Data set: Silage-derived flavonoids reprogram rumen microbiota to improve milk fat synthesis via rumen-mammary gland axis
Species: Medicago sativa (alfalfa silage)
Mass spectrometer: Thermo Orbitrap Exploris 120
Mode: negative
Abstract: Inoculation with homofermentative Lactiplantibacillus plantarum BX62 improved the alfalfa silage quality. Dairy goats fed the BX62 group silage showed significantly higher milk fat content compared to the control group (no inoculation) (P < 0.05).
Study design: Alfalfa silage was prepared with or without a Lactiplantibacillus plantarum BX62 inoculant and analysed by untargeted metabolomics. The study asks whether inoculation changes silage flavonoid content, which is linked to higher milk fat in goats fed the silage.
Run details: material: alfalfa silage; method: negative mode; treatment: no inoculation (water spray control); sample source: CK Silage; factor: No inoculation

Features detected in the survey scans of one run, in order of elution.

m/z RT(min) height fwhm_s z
369.2629 4.72 1.1e6 4 -
378.2398 4.73 7.8e6 3 -
405.2586 4.73 3.2e6 3 1
397.2577 4.73 2.7e6 4 1
380.2364 4.73 2.6e6 3 1
654.5285 4.73 1.9e6 2 1
471.3064 4.73 1.7e6 4 1
668.2336 4.73 1.3e6 6 1
342.2631 4.73 1.2e6 3 -
368.2785 4.73 1.2e6 4 -
419.2745 4.74 4.6e6 3 1
641.2160 4.74 2.0e6 6 1
416.2999 4.74 1.7e6 3 1
466.2788 4.74 1.4e6 4 1
75.2619 4.74 1.3e6 2 -
363.2158 4.74 9.5e5 5 -
634.4016 4.75 5.6e6 6 -
410.2529 4.75 2.1e6 5 1
669.3756 4.75 1.5e6 4 1
503.2744 4.75 1.0e6 4 -
446.3108 4.75 9.5e5 4 1
285.2422 4.75 6.3e6 3 1
618.5074 4.75 1.2e6 2 1
422.2661 4.76 6.5e6 3 1
383.2536 4.76 1.7e6 3 1
299.2213 4.76 1.6e6 3 -
75.3736 4.76 1.3e6 2 -
410.2887 4.76 1.3e6 3 -
616.4930 4.76 1.1e6 2 -
386.2890 4.76 1.0e6 3 -
449.2849 4.76 2.8e6 3 1
365.2316 4.77 5.5e6 4 1
610.4581 4.77 3.9e6 10 1
616.2531 4.77 2.6e6 10 1
517.3879 4.77 2.5e6 3 1
456.2739 4.77 2.3e6 4 1
349.2134 4.77 2.2e6 4 1
253.1061 4.77 1.5e6 8 -
354.2632 4.78 3.1e6 4 1
793.4356 4.78 2.6e6 7 1
637.4773 4.78 2.2e6 8 1
588.4744 4.78 1.3e6 16 -
433.2571 4.78 1.1e6 3 -
663.3722 4.78 2.4e6 7 1
426.2839 4.78 1.9e6 4 1
550.2321 4.78 1.9e6 9 1
567.3600 4.78 1.3e6 3 2
307.2265 4.78 1.3e6 5 1
445.3665 4.78 1.1e6 12 -
338.1718 4.79 1.7e6 4 2
612.4559 4.79 1.4e6 10 1
414.2839 4.79 1.1e6 3 -
381.2269 4.79 9.5e5 4 -
424.3047 4.80 1.3e6 4 1
362.2682 4.81 4.5e6 3 1
398.2450 4.81 3.1e6 3 1
550.7339 4.81 1.3e6 9 -
425.2660 4.81 1.2e6 3 -
75.2622 4.81 5.4e6 7 -
75.3737 4.81 2.3e6 6 -
699.3332 4.81 1.9e6 7 1
401.2447 4.81 1.5e6 3 1
616.7547 4.81 1.4e6 9 -
365.2679 4.82 7.3e6 3 1
398.2894 4.82 3.1e6 5 1
337.1414 4.82 2.8e6 3 1
301.1647 4.82 2.6e6 3 1
323.2578 4.82 2.5e6 3 1
468.2947 4.82 2.4e6 5 -
361.1856 4.82 2.1e6 2 1
396.3101 4.83 7.2e6 3 1
603.4243 4.83 6.1e6 8 1
374.2450 4.83 2.2e6 3 1
321.2420 4.83 1.8e6 4 1
639.4016 4.83 1.3e6 8 1
459.3063 4.83 1.0e6 3 -
666.4202 4.83 1.0e6 7 1
291.1954 4.83 2.5e6 5 1
265.0740 4.83 2.2e6 8 -
404.2559 4.83 1.3e6 3 1
389.1799 4.83 1.2e6 8 -
442.2944 4.85 7.1e6 4 1
551.4295 4.85 1.9e6 2 1
505.3513 4.85 1.6e6 4 1
333.2186 4.85 4.5e6 3 1
825.4254 4.85 1.7e6 7 1
795.4132 4.86 5.4e6 8 1
449.3253 4.87 3.5e6 2 1
251.0947 4.87 3.5e6 8 1
597.5076 4.87 3.1e6 2 1
527.2145 4.87 3.0e6 11 1
379.2138 4.87 2.1e6 7 1
447.2732 4.87 1.5e6 4 1
485.3028 4.87 1.0e6 3 1
315.2525 4.87 5.8e6 4 1
839.4035 4.87 5.4e6 7 1
473.3217 4.87 2.5e6 4 1
389.2891 4.87 2.3e6 3 1
445.2947 4.87 1.0e6 3 -
847.4969 4.88 5.1e6 3 1
240.0576 4.88 3.3e6 3 -
279.1952 4.88 3.0e6 4 1
241.0554 4.88 2.8e6 3 -
446.3022 4.88 2.4e6 4 1
551.1456 4.88 2.1e6 3 1
411.1312 4.88 2.0e6 7 -
389.1621 4.88 1.1e6 8 -
761.3795 4.88 1.1e6 2 1
381.1901 4.88 1.0e6 7 -
362.2545 4.88 1.0e6 4 -
1095.4723 4.89 3.8e6 2 1
165.0400 4.89 3.7e6 3 -
501.0854 4.89 3.2e6 3 1
224.0261 4.89 3.0e6 3 -
583.2095 4.89 2.4e6 4 1
605.4397 4.89 2.4e6 12 1
367.2471 4.89 2.4e6 4 1
524.1097 4.89 2.3e6 3 1
225.0242 4.89 2.0e6 3 -
303.0133 4.89 1.9e6 7 1
610.2284 4.89 1.4e6 4 1
375.1829 4.89 3.6e6 7 -
229.1798 4.89 2.2e6 5 1
89.9337 4.89 1.4e6 5 -
417.2626 4.90 1.7e6 3 1
811.3994 4.91 5.0e6 8 1
376.2606 4.91 3.4e6 3 1
194.9049 4.91 1.0e6 4 -
269.2110 4.91 4.1e6 4 1
225.1849 4.91 3.8e6 3 1
406.2711 4.91 1.6e6 4 1
622.5387 4.91 9.7e5 2 -
363.2524 4.92 2.2e6 3 1
779.4193 4.92 2.1e6 7 1
385.2691 4.93 3.8e6 2 1
428.3364 4.93 1.8e6 3 1
480.3082 4.93 1.8e6 6 1
412.3051 4.93 1.5e6 2 1
404.2922 4.93 1.5e6 3 1
586.4819 4.93 1.5e6 2 1
257.2111 4.93 1.3e6 4 -
339.2524 4.93 8.0e6 3 1
412.3418 4.93 1.3e6 3 1
469.3150 4.93 1.2e6 3 1
182.9878 4.94 1.2e6 35 -
633.2697 4.95 1.7e6 3 1
451.3414 4.95 1.1e6 4 1
750.3857 4.95 2.4e6 3 1
647.3773 4.95 1.5e6 6 -
601.4085 4.96 1.3e6 17 -
563.4297 4.97 1.9e6 3 1
400.2606 4.97 1.4e6 3 1
314.2243 4.97 1.4e6 3 -
364.2839 4.97 1.3e6 3 -
391.1775 4.97 1.0e6 9 -
599.4081 4.97 1.0e6 3 1
194.9049 4.97 9.9e5 3 -
476.2504 4.97 1.2e6 3 2
585.4135 4.98 1.1e6 6 1
213.1850 4.99 6.6e6 2 1
607.2540 4.99 3.9e6 3 1
623.2486 4.99 1.2e6 2 1
337.3099 4.99 1.2e6 4 -
413.2885 5.00 5.3e6 2 1
341.2679 5.00 2.3e6 3 1
719.3616 5.00 1.3e6 8 1
389.2446 5.01 6.2e6 3 1
356.2061 5.01 2.9e6 3 1
501.3199 5.01 2.5e6 5 1
451.3774 5.01 2.4e6 8 -
525.3334 5.01 1.6e6 2 1
1025.4918 5.01 1.2e6 11 1
393.1360 5.01 1.2e6 3 -
329.1872 5.01 7.1e6 3 1
587.4292 5.01 5.6e6 3 1
489.3565 5.01 3.6e6 2 1
581.4402 5.01 1.1e6 5 1
749.3722 5.01 1.1e6 4 -
373.2034 5.01 9.5e5 6 -
631.4915 5.02 2.9e6 2 1
312.2532 5.02 2.0e6 2 -
398.3251 5.03 1.7e6 2 -
381.3353 5.03 1.5e6 5 1
479.1936 5.03 1.3e6 8 -
355.3201 5.03 1.2e6 4 -
440.2784 5.03 1.2e6 3 -
457.2783 5.03 1.0e6 4 -
885.4761 5.03 9.7e5 3 1
869.4810 5.03 5.6e6 4 1
831.4892 5.03 5.4e6 4 1
733.3778 5.03 1.0e6 7 1
471.2941 5.04 7.1e6 4 1
589.5176 5.04 6.2e6 4 1
377.1403 5.04 4.7e6 3 1
412.2684 5.04 3.9e6 4 1
1183.5237 5.04 3.6e6 3 1
412.3410 5.04 3.4e6 4 1
627.2351 5.04 2.9e6 7 1
369.2630 5.04 2.7e6 4 -
371.3149 5.04 2.4e6 15 -
